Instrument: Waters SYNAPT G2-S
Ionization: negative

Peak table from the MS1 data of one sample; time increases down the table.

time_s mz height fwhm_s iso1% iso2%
732 600.770 3.5e2 40 - -
732 389.155 3.5e2 28 - -
732 492.803 2.4e2 96 - -
732 532.780 2.0e2 25 - -
732 837.676 2.0e2 20 - -
737 820.698 4.3e2 88 - -
737 686.728 2.4e2 125 - -
737 610.796 2.3e2 28 - -
737 172.957 2.3e2 56 - -
737 817.715 2.0e2 28 - -
737 664.813 1.9e2 28 - -
737 585.798 1.9e2 44 - -
740 322.890 8.1e2 41 - -
740 197.989 2.3e2 43 - -
740 428.956 2.2e2 68 - -
740 714.737 2.0e2 44 - -
744 814.768 3.7e2 61 - -
744 757.803 3.0e2 104 66 -
744 333.935 2.5e2 132 - -
744 181.001 2.5e2 91 - -
744 183.008 2.2e2 20 - -
744 181.070 2.1e2 81 - -
744 782.726 2.0e2 31 - -
744 147.067 1.7e2 40 - -
744 376.899 1.7e2 40 - -
748 490.806 4.4e2 56 - -
748 166.981 4.2e2 104 - -
748 610.810 3.7e2 33 - -
748 256.901 3.2e2 23 - -
748 822.712 3.2e2 31 - -
748 144.045 2.2e2 97 - -
748 270.876 1.9e2 35 - -
748 118.927 1.5e2 28 - -
752 292.983 5.3e2 140 - -
752 392.875 4.9e2 31 - -
752 307.191 4.3e2 65 - -
752 448.823 2.6e2 60 - -
752 836.674 2.4e2 60 - -
752 815.753 2.1e2 28 - -
752 478.835 1.4e2 36 - -
756 516.815 4.8e2 36 - -
756 324.886 4.5e2 68 - -
756 121.029 4.0e2 112 - -
756 374.902 3.8e2 23 - -
756 246.036 3.7e2 216 - -
756 396.884 2.4e2 33 - -
756 813.720 2.0e2 43 - -
756 835.747 1.5e2 40 - -
760 321.206 1.1e3 36 25 -
760 167.974 4.3e2 76 - -
760 576.765 3.1e2 44 - -
760 280.897 2.7e2 33 - -
760 239.068 2.5e2 41 - -
760 789.765 2.2e2 32 - -
760 114.989 1.8e2 20 - -
760 146.923 1.5e2 25 - -
765 213.014 8.1e2 129 - -
765 265.146 6.2e2 36 - -
765 196.024 5.5e2 51 - -
765 402.906 5.1e2 44 - -
765 425.251 4.7e2 28 - -
765 518.805 3.2e2 23 - -
765 838.717 2.8e2 45 54 -
765 658.724 2.8e2 73 - -
765 810.743 2.2e2 20 - -
765 323.164 2.1e2 69 - -
768 491.349 6.0e2 20 - -
768 314.164 4.0e2 25 - -
768 267.868 2.7e2 32 - -
768 337.202 2.6e2 51 - -
768 653.789 2.3e2 64 - -
768 266.149 2.0e2 36 - -
768 278.968 1.8e2 64 - -
772 279.161 1.5e3 28 - -
772 394.882 7.4e2 93 - -
772 364.864 7.0e2 80 - -
772 128.959 6.7e2 68 - -
772 806.730 5.0e2 25 - -
772 377.156 3.5e2 32 - -
772 754.713 3.4e2 96 - -
772 602.766 2.5e2 35 - -
772 683.040 2.5e2 33 - -
772 728.718 2.4e2 41 - -
772 137.024 1.8e2 40 - -
772 616.746 1.4e2 36 - -
776 313.160 1.1e3 61 - -
776 351.216 8.0e2 28 - -
776 350.892 4.6e2 36 - -
776 644.749 4.3e2 56 - -
776 183.011 4.3e2 56 - -
776 485.867 3.6e2 32 - -
776 395.124 3.5e2 36 - -
776 244.974 2.6e2 44 - -
776 151.012 2.5e2 68 - -
776 574.765 2.3e2 127 - -
776 516.800 2.3e2 33 - -
776 366.865 2.0e2 71 - -
780 628.774 4.1e2 16 - -
780 180.923 3.9e2 41 - -
785 136.891 1.3e3 132 - -
785 157.011 9.0e2 148 - -
785 166.982 4.5e2 23 - -
785 135.894 4.4e2 61 - -
785 642.748 4.4e2 48 - -
785 296.870 3.2e2 35 - -
785 747.774 2.4e2 36 - -
785 233.152 1.5e2 44 - -
788 586.793 3.4e2 69 - -
788 360.969 3.4e2 15 - -
788 812.665 2.1e2 28 - -
788 836.750 1.7e2 20 - -
788 422.824 1.6e2 48 - -
793 293.176 1.3e3 93 - -
793 129.975 1.2e3 93 - -
793 313.171 7.4e2 37 - -
793 752.711 7.0e2 28 - -
793 266.930 5.5e2 20 - -
793 212.909 5.3e2 20 - -
793 847.706 5.0e2 28 - -
793 738.739 4.0e2 132 - -
793 476.830 3.6e2 20 - -
793 822.746 3.3e2 43 - -
793 670.755 3.3e2 80 - -
793 265.948 2.8e2 35 - -
793 784.733 2.8e2 28 - -
796 842.760 1.5e3 12 - -
796 706.788 1.4e3 15 - -
796 790.748 1.2e3 15 - -
796 736.736 1.2e3 20 - -
796 280.905 1.1e3 88 - -
796 432.849 1.1e3 15 - -
796 542.818 9.6e2 45 - -
796 263.875 9.5e2 129 - -
796 820.696 8.7e2 32 - -
796 265.873 8.5e2 80 - -
796 668.752 8.4e2 53 - -
796 626.776 8.0e2 20 - -
796 322.888 7.7e2 84 - -
796 502.833 6.1e2 20 - -
796 453.918 5.9e2 12 - -
796 807.767 3.9e2 32 - -
796 197.960 2.9e2 37 - -
796 796.735 2.7e2 84 - -
796 134.006 2.3e2 23 - -
796 822.683 2.3e2 35 - -
796 172.941 2.2e2 84 - -
796 182.921 2.2e2 53 - -
796 810.670 1.9e2 65 - -
800 474.831 1.0e3 33 - -
800 612.800 5.2e2 96 - -
800 586.802 3.0e2 32 - -
805 102.934 1.4e3 24 - -
805 114.989 8.6e2 20 - -
805 408.843 3.6e2 65 - -
805 188.932 2.8e2 53 - -
805 297.147 2.6e2 20 - -
808 194.904 1.5e3 63 - -
808 136.863 1.0e3 25 - -
808 287.886 7.5e2 20 - -
808 180.898 6.6e2 16 - -
808 102.971 6.2e2 20 - -
808 392.841 6.0e2 31 - -
808 324.860 5.1e2 20 - -
808 372.894 4.7e2 23 - -
808 440.880 3.6e2 28 - -
808 178.948 3.6e2 36 - -
813 184.875 9.7e2 16 - -
813 168.988 9.5e2 28 - -
813 288.616 9.2e2 16 - -
813 279.610 5.3e2 16 - -
813 231.870 2.5e2 33 - -
813 281.851 2.4e2 64 - -
816 149.994 7.8e2 48 - -
816 268.864 7.0e2 16 - -
816 265.825 6.2e2 20 - -
816 245.065 5.0e2 20 - -
816 437.806 2.8e2 20 - -
816 308.862 2.8e2 33 - -
821 224.060 9.1e2 20 - -
821 225.895 8.3e2 28 - -
821 217.860 7.7e2 36 - -
821 175.958 6.6e2 28 - -
821 443.825 5.3e2 36 - -
821 185.883 5.1e2 39 - -
821 482.797 4.1e2 23 - -
821 505.791 3.8e2 44 - -
821 311.828 3.3e2 28 - -
821 162.982 3.1e2 52 - -
821 408.811 2.5e2 24 - -
821 445.825 2.3e2 24 - -
824 307.852 1.4e3 28 - -
824 488.819 1.2e3 31 - -
824 263.862 1.1e3 28 - -
824 323.851 8.6e2 28 - -
824 206.971 7.7e2 36 - -
824 218.867 7.4e2 24 - -
824 605.744 7.0e2 28 - -
824 196.912 6.6e2 28 - -
824 117.935 6.5e2 48 - -
824 233.929 6.1e2 39 - -
824 191.934 5.2e2 39 - -
824 166.909 5.2e2 40 - -
824 463.759 5.1e2 20 - -
824 618.775 4.9e2 24 - -
824 339.823 4.0e2 20 - -
824 375.838 3.8e2 36 - -
824 187.881 3.4e2 23 - -
824 527.809 3.3e2 60 - -
824 416.837 3.3e2 28 - -
824 660.699 3.1e2 20 - -
824 506.763 3.1e2 48 - -
824 342.821 3.1e2 23 - -
824 304.865 2.9e2 28 - -
824 162.933 2.7e2 36 - -
824 644.732 2.7e2 31 - -
824 478.766 2.6e2 43 - -
824 330.840 2.6e2 28 - -
824 309.858 2.5e2 23 - -
824 272.876 2.5e2 33 - -
824 379.816 2.4e2 28 - -
824 447.803 2.2e2 33 - -
824 543.784 2.1e2 31 - -
828 240.903 1.2e3 39 - -
828 291.880 1.1e3 44 - -
828 143.935 1.1e3 28 - -
828 135.901 9.0e2 28 - -
828 211.907 8.7e2 48 - -
828 350.853 8.5e2 23 - -
828 278.850 7.6e2 33 - -
828 294.826 7.4e2 44 - -
828 418.839 7.2e2 28 - -
828 237.906 6.9e2 39 - -
828 359.866 6.0e2 39 - -
828 395.774 5.8e2 31 - -
828 391.837 5.5e2 44 - -
828 407.807 4.6e2 52 - -
828 388.798 4.4e2 36 - -
828 346.835 4.1e2 35 - -
828 574.747 4.0e2 43 58 74
828 537.758 3.9e2 24 - -
828 531.746 3.8e2 23 - -
828 247.891 3.8e2 24 - -
828 137.898 3.6e2 28 - -
828 205.932 3.6e2 28 - -
828 190.873 3.3e2 24 - -
828 369.858 2.6e2 44 - -
828 563.717 2.3e2 15 - -
828 642.735 2.0e2 31 - -
828 267.894 1.9e2 20 - -
828 318.874 1.5e2 36 - -
833 492.796 1.0e3 31 - -
833 163.941 9.9e2 64 - -
833 427.851 6.5e2 39 - -
833 354.829 6.2e2 20 - -
833 482.804 6.2e2 28 - -
833 556.805 5.9e2 28 - -
833 241.898 5.7e2 28 - -
833 495.730 5.5e2 20 - -
833 550.787 4.4e2 23 - -
833 486.778 4.1e2 23 - -
833 285.905 3.9e2 60 - -
833 456.783 3.7e2 28 - -
833 245.894 3.7e2 43 - -
833 260.861 3.3e2 23 - -
833 245.856 3.0e2 33 - -
833 421.807 2.7e2 35 - -
833 692.776 1.9e2 31 - -
833 229.913 1.8e2 23 - -
833 376.876 1.7e2 31 - -
833 344.810 1.7e2 28 - -
836 385.868 3.7e2 51 - -
836 582.765 3.7e2 67 - -
836 624.790 3.0e2 24 - -
836 486.826 2.6e2 39 - -
836 194.921 2.4e2 20 - -
836 546.745 2.1e2 41 - -
836 245.873 1.9e2 31 - -
841 244.877 3.4e2 28 - -
841 410.780 3.4e2 24 - -
841 564.759 2.9e2 31 - -
841 673.727 2.1e2 20 - -
841 413.827 1.7e2 28 - -
841 469.772 1.6e2 24 - -
844 428.787 4.3e2 35 - -
844 148.899 4.2e2 20 - -
844 712.713 1.9e2 41 - -
844 379.850 1.6e2 52 - -
849 328.901 1.4e2 33 - -
852 241.883 5.4e2 59 - -
852 501.853 2.0e2 44 - -
856 241.880 4.0e2 32 - -
856 349.847 2.0e2 41 - -
856 449.817 1.1e2 31 - -
860 241.905 3.0e2 23 - -
860 381.830 2.9e2 39 - -
860 272.881 2.6e2 41 - -
860 643.838 2.0e2 31 - -
860 422.813 2.0e2 44 - -
864 507.800 3.5e2 60 - -
869 197.892 2.3e2 47 - -
869 542.773 2.0e2 56 - -
872 180.912 4.4e2 72 - -
872 234.870 1.9e2 24 - -
872 367.857 1.8e2 39 - -
872 243.946 1.3e2 35 - -
877 534.831 2.3e2 24 - -
877 397.812 1.5e2 28 - -
